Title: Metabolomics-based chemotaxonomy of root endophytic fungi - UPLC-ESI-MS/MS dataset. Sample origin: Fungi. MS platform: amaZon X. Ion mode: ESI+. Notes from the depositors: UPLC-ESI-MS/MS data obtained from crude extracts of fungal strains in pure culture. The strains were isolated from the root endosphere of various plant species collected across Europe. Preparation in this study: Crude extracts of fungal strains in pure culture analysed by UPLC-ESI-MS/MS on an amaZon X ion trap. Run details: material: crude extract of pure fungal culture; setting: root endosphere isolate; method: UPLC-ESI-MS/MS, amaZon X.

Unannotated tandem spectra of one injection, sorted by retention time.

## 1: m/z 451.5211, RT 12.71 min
195.053 0.119
286.079 0.086
296.232 0.170
312.160 0.088
405.168 1.000
406.139 0.335
410.166 0.294
417.899 0.091
433.108 0.130
434.040 0.201

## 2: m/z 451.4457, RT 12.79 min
312.210 0.234
313.273 0.292
380.189 0.333
404.954 0.507
405.145 0.356
406.160 0.278
407.149 0.257
432.144 0.240
433.160 1.000
435.152 0.292

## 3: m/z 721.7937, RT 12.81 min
397.118 1.000
398.103 0.272
418.976 0.078
578.344 0.071
578.560 0.057
687.233 0.079
701.497 0.092
702.495 0.107
703.482 0.096
719.521 0.417

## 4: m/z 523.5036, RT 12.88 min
365.100 0.260
366.116 0.032
381.191 0.037
403.092 0.142
404.103 0.066
463.152 1.000
464.164 0.250

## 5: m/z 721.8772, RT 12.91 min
397.109 1.000
398.097 0.163
437.072 0.034
578.483 0.073
579.578 0.047
701.501 0.058
702.474 0.068
703.551 0.072
704.613 0.097
719.516 0.114

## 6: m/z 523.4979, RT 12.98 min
339.075 0.417
403.075 0.290
404.994 0.411
406.046 0.234
406.934 0.239
463.175 1.000
464.144 0.361
503.222 0.260
506.327 0.332
507.232 0.347

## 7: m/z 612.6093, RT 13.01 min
255.121 0.818
256.075 0.133
283.155 1.000
284.153 0.099
396.089 0.126
498.142 0.265
500.239 0.097
592.440 0.112
593.303 0.146
595.269 0.224

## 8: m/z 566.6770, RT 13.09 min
308.239 0.045
341.158 0.827
342.155 0.170
359.169 0.061
386.071 0.059
387.083 1.000
388.094 0.347
415.034 0.087
507.224 0.085
509.162 0.043

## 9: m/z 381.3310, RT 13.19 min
158.940 0.684
173.053 0.645
253.084 0.868
254.975 0.558
255.116 0.444
267.022 0.569
278.928 0.530
284.022 0.836
358.866 0.683
363.090 1.000

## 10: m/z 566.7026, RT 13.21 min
310.176 0.053
341.192 0.813
342.166 0.188
358.250 0.074
359.116 0.069
387.083 1.000
388.075 0.395
414.991 0.064
433.011 0.050
546.451 0.059

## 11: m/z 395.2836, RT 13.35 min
251.065 0.359
253.073 0.175
269.084 0.474
271.080 0.152
293.091 0.417
307.122 0.207
311.087 0.968
325.047 0.197
377.140 1.000
378.134 0.210

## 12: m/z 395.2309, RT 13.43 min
251.093 0.221
253.079 0.130
269.073 0.394
271.106 0.136
293.080 0.317
307.105 0.314
311.117 1.000
325.094 0.173
377.139 0.927
378.215 0.155

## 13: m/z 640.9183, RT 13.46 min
283.158 1.000
284.147 0.140
311.186 0.057
471.153 0.044
560.148 0.049
620.498 0.133
621.421 0.100
622.309 0.087
623.424 0.049
638.500 0.057

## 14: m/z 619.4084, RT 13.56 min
271.075 0.127
309.199 1.000
310.235 0.216
380.171 0.129
447.099 0.137
491.063 0.128
599.391 0.119
600.491 0.685
601.517 0.268
602.318 0.134

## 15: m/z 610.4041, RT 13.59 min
283.122 0.397
311.208 1.000
312.158 0.345
497.163 0.428
498.260 0.285
590.404 0.351
591.517 0.271
592.298 0.285
592.579 0.360
593.335 0.390

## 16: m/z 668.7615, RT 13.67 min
283.145 0.782
284.113 0.164
311.135 1.000
312.163 0.188
581.216 0.031
631.421 0.061
633.396 0.113
648.484 0.051
649.476 0.071
666.429 0.033

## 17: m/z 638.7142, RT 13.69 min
283.142 0.734
284.154 0.139
311.175 1.000
312.205 0.184
336.970 0.034
618.221 0.030
619.325 0.033
620.479 0.057
621.526 0.034
636.465 0.051

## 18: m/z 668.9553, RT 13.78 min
283.097 1.000
311.253 0.967
354.956 0.216
425.087 0.231
609.459 0.249
622.310 0.238
631.308 0.306
649.517 0.380
650.267 0.212
651.421 0.198

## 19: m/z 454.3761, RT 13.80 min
296.219 0.051
322.232 0.049
324.182 1.000
325.201 0.190
350.216 0.157
351.250 0.055
382.197 0.147
383.197 0.036
396.245 0.595
397.195 0.125

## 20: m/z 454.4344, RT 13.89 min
296.192 0.060
312.288 0.052
322.169 0.058
324.182 1.000
325.182 0.217
350.226 0.200
351.255 0.093
382.233 0.186
396.237 0.657
397.226 0.223

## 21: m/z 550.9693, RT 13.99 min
284.953 0.084
296.165 0.134
297.251 0.059
298.236 1.000
299.191 0.227
339.019 0.083
376.284 0.066
394.153 0.175
531.305 0.077
535.224 0.071

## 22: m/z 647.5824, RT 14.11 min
262.955 0.252
418.984 0.803
463.137 0.156
513.251 1.000
514.196 0.257
626.328 0.192
627.276 0.281
630.550 0.133
641.476 0.171
645.329 0.162

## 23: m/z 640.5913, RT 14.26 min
291.059 0.067
340.889 0.054
341.218 0.094
370.981 0.188
455.207 0.055
535.229 0.052
605.380 0.087
620.429 0.108
623.421 1.000
624.435 0.262

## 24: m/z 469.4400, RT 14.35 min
282.961 1.000
324.241 0.203
359.022 0.152
368.070 0.323
369.084 0.200
449.345 0.299
449.986 0.307
450.889 0.195
451.188 0.742
452.092 0.164

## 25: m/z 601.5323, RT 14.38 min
342.985 0.250
380.206 1.000
415.000 0.580
416.049 0.269
419.187 0.263
531.220 0.371
533.261 0.380
545.191 0.360
582.413 0.944
599.417 0.386

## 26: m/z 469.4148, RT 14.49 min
238.995 0.541
283.007 1.000
355.928 0.249
406.336 0.266
411.241 0.386
425.179 0.229
450.483 0.224
450.931 0.926
451.330 0.467
452.317 0.292

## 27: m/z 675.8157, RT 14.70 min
388.995 0.495
389.944 0.212
419.006 0.472
419.883 0.119
495.145 0.113
541.308 1.000
542.324 0.153
645.419 0.209
657.377 0.377
658.303 0.096

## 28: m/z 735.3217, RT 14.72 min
385.060 0.253
386.213 0.185
501.179 0.705
502.171 0.576
503.263 0.171
519.185 0.494
520.263 0.310
653.383 1.000
654.355 0.841
655.364 0.243

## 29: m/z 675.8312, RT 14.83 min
264.971 0.293
335.963 0.415
388.897 0.306
418.957 0.367
541.167 0.515
549.135 0.313
555.364 0.236
656.309 0.309
657.185 0.220
673.492 1.000

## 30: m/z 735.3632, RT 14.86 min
517.271 0.043
519.044 0.038
533.164 0.066
636.391 0.045
652.782 0.064
653.374 1.000
653.997 0.130
654.368 0.511
655.164 0.059
655.372 0.048

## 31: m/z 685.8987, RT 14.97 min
196.147 0.543
383.116 1.000
441.186 0.063
552.232 0.595
590.271 0.403
640.348 0.105
641.304 0.180
653.362 0.061
669.429 0.151

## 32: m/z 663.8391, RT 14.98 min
495.178 0.325
496.184 0.190
551.249 0.993
552.210 0.339
607.357 1.000
607.993 0.036
608.311 0.300

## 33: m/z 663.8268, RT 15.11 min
495.175 0.298
496.133 0.211
551.277 0.875
552.210 0.312
607.355 1.000
608.278 0.280

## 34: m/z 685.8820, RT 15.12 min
335.053 1.000
351.397 0.590
490.270 0.605
498.147 0.765
499.115 0.534
553.147 0.584
620.263 0.538
657.022 0.600
670.334 0.573
683.471 0.610

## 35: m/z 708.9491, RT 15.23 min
551.249 0.047
607.392 0.418
608.327 0.215
641.494 0.033
663.433 1.000
664.360 0.443

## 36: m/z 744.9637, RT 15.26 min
607.349 0.144
608.270 0.053
663.408 1.000
664.383 0.394
665.448 0.089

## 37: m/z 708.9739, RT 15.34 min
607.340 0.316
608.328 0.164
663.451 1.000
664.400 0.342

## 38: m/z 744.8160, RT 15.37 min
607.282 0.116
608.341 0.057
609.331 0.031
663.394 1.000
664.410 0.407
665.360 0.076

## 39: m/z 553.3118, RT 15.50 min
212.887 0.338
228.932 0.662
255.897 0.505
256.956 0.708
257.777 0.193
313.108 1.000
314.065 0.427
519.241 0.202
533.304 0.372
536.249 0.231

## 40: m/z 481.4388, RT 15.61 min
177.031 0.277
226.979 0.293
282.972 1.000
325.274 0.392
355.104 0.806
382.897 0.289
403.085 0.220
435.220 0.194
451.193 0.259
465.106 0.471

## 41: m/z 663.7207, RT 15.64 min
283.134 0.044
495.214 0.288
496.051 0.159
550.237 0.055
551.232 0.934
552.213 0.310
593.278 0.041
607.306 1.000
608.336 0.270
647.326 0.040

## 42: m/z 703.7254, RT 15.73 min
388.983 0.613
419.071 0.372
503.125 0.288
569.269 0.927
570.249 0.194
633.451 0.457
634.334 0.261
635.512 0.267
685.462 0.446
701.391 1.000

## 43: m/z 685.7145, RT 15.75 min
308.982 0.301
435.992 0.278
451.099 1.000
471.286 0.292
515.241 0.311
637.477 0.278
640.348 0.408
641.282 0.262
668.322 0.585
683.331 0.485

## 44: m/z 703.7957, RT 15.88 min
503.155 0.816
517.253 0.415
529.308 0.631
569.359 0.472
577.348 0.528
634.336 0.379
669.209 0.503
685.546 0.415
687.372 0.738
701.366 1.000

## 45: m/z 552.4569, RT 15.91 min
185.913 0.235
212.931 0.180
213.920 0.181
228.946 0.971
229.971 0.152
241.910 0.172
255.949 0.642
256.952 1.000
257.946 0.453
298.187 0.150

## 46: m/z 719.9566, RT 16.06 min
497.121 0.561
512.241 0.423
599.337 1.000
638.459 0.415
672.398 0.647
672.968 0.681
673.323 0.678
674.316 0.667
690.303 0.483
700.241 0.416

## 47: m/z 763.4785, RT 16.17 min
480.280 0.265
482.263 0.141
483.200 0.067
498.167 0.074
562.098 0.125
619.587 0.071
681.319 0.173
682.375 1.000
682.629 0.124
683.395 0.279

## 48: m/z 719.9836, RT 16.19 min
298.022 0.369
370.211 0.374
397.051 1.000
490.209 0.587
503.085 0.438
531.272 0.445
587.178 0.348
621.366 0.609
631.412 0.385
695.216 0.539

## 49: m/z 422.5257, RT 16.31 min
134.062 0.145
148.026 0.099
322.086 0.170
323.144 0.041
336.127 1.000
337.090 0.356
350.156 0.063
351.131 0.138
352.207 0.039
364.049 0.034

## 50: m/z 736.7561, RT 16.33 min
276.112 0.222
456.190 0.667
474.238 0.363
480.242 0.343
538.418 1.000
539.407 0.337
556.367 0.633
557.398 0.224
558.470 0.182
574.478 0.280

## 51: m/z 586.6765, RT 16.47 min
474.217 0.825
475.189 0.324
530.260 1.000
531.242 0.250

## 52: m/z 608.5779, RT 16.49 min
227.066 1.000
256.125 0.280
433.116 0.341
496.331 0.318
551.012 0.283
563.174 0.258
588.615 0.482
591.175 0.333
605.411 0.295
606.396 0.654

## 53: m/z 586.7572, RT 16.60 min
296.195 0.032
370.897 0.073
371.113 0.054
474.149 0.670
475.122 0.303
530.259 1.000
531.272 0.249
568.280 0.033

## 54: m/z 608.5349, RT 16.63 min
227.016 0.470
336.899 0.637
352.190 0.504
392.991 0.456
476.060 0.460
524.460 0.466
551.179 0.513
589.155 0.464
597.585 0.460
606.401 1.000

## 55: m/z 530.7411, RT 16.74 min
234.049 0.041
235.060 0.034
236.009 0.031
296.238 1.000
297.217 0.194
512.392 0.548
513.365 0.231

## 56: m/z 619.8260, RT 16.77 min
283.077 0.157
436.991 0.160
457.150 1.000
458.132 0.279
550.282 0.176
601.261 0.249
601.556 0.213
602.550 0.174
603.161 0.192
604.292 0.166

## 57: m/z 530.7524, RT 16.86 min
234.057 0.059
296.209 1.000
297.199 0.221
512.366 0.428
513.320 0.174

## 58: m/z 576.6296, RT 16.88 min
296.220 0.766
297.244 0.213
314.260 0.274
315.201 0.090
544.394 0.034
556.398 0.031
558.488 1.000
559.453 0.443

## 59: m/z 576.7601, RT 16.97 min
226.834 0.046
296.200 0.764
297.292 0.114
314.205 0.232
392.962 0.041
532.194 0.036
558.478 1.000
559.541 0.351
560.534 0.053
575.230 0.039

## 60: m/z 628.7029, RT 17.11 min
289.101 1.000
290.116 0.190
296.263 0.249
317.804 0.239
415.014 0.648
477.240 0.192
586.494 0.331
606.599 0.183
610.439 0.979
611.406 0.519

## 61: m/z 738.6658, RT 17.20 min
259.132 0.170
276.169 0.422
277.140 0.063
558.450 1.000
559.476 0.201
560.468 0.194
576.466 0.341
577.317 0.071
654.222 0.070
720.689 0.049

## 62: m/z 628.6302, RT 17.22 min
289.076 1.000
290.076 0.255
296.173 0.394
332.216 0.351
340.004 0.269
415.032 0.391
580.154 0.233
586.474 0.388
610.460 0.806
626.476 0.345

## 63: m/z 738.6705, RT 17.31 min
259.115 0.362
276.158 0.604
277.176 0.190
300.149 0.092
558.478 1.000
559.404 0.275
560.488 0.271
576.438 0.356
616.423 0.109
736.357 0.086

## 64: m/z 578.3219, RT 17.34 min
259.114 0.090
276.118 0.077
296.190 1.000
297.291 0.232
314.208 0.239
558.368 0.323
558.560 0.091
559.456 0.193
560.506 0.998
561.523 0.346

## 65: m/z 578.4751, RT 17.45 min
276.079 0.071
296.202 0.673
297.197 0.184
300.293 0.068
314.270 0.234
558.471 0.314
559.411 0.114
560.541 1.000
561.596 0.399
562.061 0.072

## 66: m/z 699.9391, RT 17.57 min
253.946 0.172
429.113 0.682
599.444 0.402
600.444 0.207
635.531 0.245
651.494 0.198
656.491 0.196
664.588 0.226
682.305 0.322
682.642 1.000

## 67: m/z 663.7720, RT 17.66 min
495.122 0.213
496.172 0.295
523.422 0.175
551.208 1.000
551.867 0.097
552.236 0.158
574.273 0.077
607.336 0.866
608.304 0.286
647.330 0.088

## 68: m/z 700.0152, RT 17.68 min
429.132 0.383
432.466 0.281
525.428 0.260
599.428 0.311
601.438 0.260
643.584 0.221
646.402 0.280
653.053 0.275
664.630 0.229
682.580 1.000

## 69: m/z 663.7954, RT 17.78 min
495.102 0.371
496.150 0.187
523.365 0.156
537.268 0.111
551.141 0.689
551.323 0.217
552.234 0.159
607.334 1.000
608.185 0.202
608.495 0.225

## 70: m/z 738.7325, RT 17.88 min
276.135 1.000
558.363 0.893
559.627 0.781
574.467 0.384
576.546 0.589
617.272 0.341
638.808 0.319
707.429 0.432
720.368 0.387
720.714 0.421

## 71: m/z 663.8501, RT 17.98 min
495.127 0.223
496.125 0.096
518.147 0.073
543.429 0.063
551.233 0.574
551.424 0.170
552.224 0.222
607.326 1.000
608.454 0.230
648.515 0.077

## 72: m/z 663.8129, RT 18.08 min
380.054 0.055
495.061 0.262
496.033 0.152
551.215 1.000
552.203 0.212
552.360 0.047
607.320 0.424
608.302 0.238
624.886 0.059
658.272 0.070

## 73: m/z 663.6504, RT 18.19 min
336.033 0.102
495.122 0.319
496.153 0.116
523.286 0.104
549.063 0.113
550.319 0.109
551.238 1.000
552.233 0.344
607.370 0.761
608.323 0.243

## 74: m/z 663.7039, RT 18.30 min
495.077 0.304
496.003 0.139
551.203 1.000
552.168 0.191
607.216 0.623
607.503 0.253
608.370 0.283
608.934 0.088
638.553 0.070
648.342 0.096

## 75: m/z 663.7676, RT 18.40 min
331.989 0.048
495.077 0.329
496.138 0.195
551.206 0.750
552.183 0.214
607.295 1.000
607.423 0.131
608.223 0.214
616.772 0.060
647.216 0.213

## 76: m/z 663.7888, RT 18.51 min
495.053 0.139
495.252 0.089
496.142 0.245
507.147 0.068
551.258 1.000
552.211 0.238
552.398 0.084
607.386 0.673
608.270 0.157
647.213 0.076

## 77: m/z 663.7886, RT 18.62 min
201.929 0.083
495.065 0.248
496.211 0.079
551.254 1.000
552.197 0.425
605.178 0.077
607.298 0.890
608.351 0.244
617.803 0.073
648.491 0.076

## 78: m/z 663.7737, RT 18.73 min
356.022 0.076
492.510 0.053
495.098 0.267
551.262 1.000
552.352 0.070
607.303 0.632
608.269 0.297
625.180 0.064
647.499 0.067
649.400 0.090

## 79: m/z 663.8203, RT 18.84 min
495.164 0.332
496.091 0.134
551.245 0.999
552.193 0.249
607.046 0.102
607.348 1.000
608.285 0.196
644.617 0.091
647.314 0.154
647.572 0.080

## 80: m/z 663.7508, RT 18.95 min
440.086 0.070
495.069 0.153
496.094 0.209
551.207 1.000
552.264 0.243
607.262 0.880
607.478 0.124
608.407 0.289
647.302 0.071
652.022 0.075

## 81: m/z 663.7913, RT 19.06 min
495.075 0.279
496.076 0.281
522.865 0.044
551.176 0.746
552.210 0.520
553.618 0.040
574.522 0.066
607.260 1.000
608.199 0.047
608.589 0.035

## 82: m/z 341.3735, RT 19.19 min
107.022 0.351
109.083 0.491
123.082 0.960
141.897 0.548
195.022 0.917
215.111 0.122
239.022 0.656
285.039 1.000
285.283 0.179
324.241 0.452
